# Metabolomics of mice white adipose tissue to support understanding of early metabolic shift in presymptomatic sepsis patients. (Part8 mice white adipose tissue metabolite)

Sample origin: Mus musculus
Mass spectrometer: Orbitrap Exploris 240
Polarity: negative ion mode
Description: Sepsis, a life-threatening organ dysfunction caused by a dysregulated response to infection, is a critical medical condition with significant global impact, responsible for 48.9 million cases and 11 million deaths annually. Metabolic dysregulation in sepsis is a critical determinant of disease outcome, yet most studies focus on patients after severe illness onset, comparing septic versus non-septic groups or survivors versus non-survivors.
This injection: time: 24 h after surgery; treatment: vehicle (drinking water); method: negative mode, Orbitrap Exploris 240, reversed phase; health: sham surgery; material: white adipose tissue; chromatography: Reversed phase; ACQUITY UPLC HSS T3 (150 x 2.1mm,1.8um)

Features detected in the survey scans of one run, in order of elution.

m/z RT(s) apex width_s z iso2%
170.910 524 8.6e4 61 - -
592.837 524 7.5e4 45 - -
688.752 524 7.0e4 81 - -
598.854 524 4.6e4 8 - -
497.850 524 4.2e4 5 - -
348.839 524 3.7e4 11 - -
227.901 524 3.5e4 5 - -
221.842 524 2.9e4 5 - -
330.899 524 2.8e4 10 - -
129.867 525 1.4e5 63 - -
521.774 525 1.3e5 76 - -
602.793 525 1.0e5 59 - -
219.951 525 7.5e4 7 - -
219.845 525 6.0e4 3 - -
314.848 525 3.0e4 5 - -
233.890 525 3.0e4 13 - -
802.560 525 2.9e4 4 - -
204.897 526 3.2e4 9 - -
572.147 527 1.1e5 4 - -
793.136 527 1.1e5 5 - -
761.198 527 1.1e5 6 - -
694.213 527 9.9e4 5 - -
229.937 527 9.9e4 7 - -
300.920 527 9.2e4 10 - -
615.194 527 7.4e4 5 - -
565.239 528 1.5e5 5 1 -
113.989 528 1.3e5 7 - -
555.239 528 1.1e5 4 - -
143.952 528 1.1e5 8 - -
945.524 528 1.0e5 3 - -
157.931 528 9.9e4 12 - -
530.204 528 9.6e4 3 - -
561.233 528 9.2e4 4 - -
102.934 528 8.9e4 5 - -
293.178 528 8.2e4 6 - -
509.236 528 7.9e4 3 - -
374.966 528 7.8e4 4 - -
936.519 528 7.3e4 3 - -
114.328 528 6.9e4 3 - -
101.981 528 6.4e4 13 - -
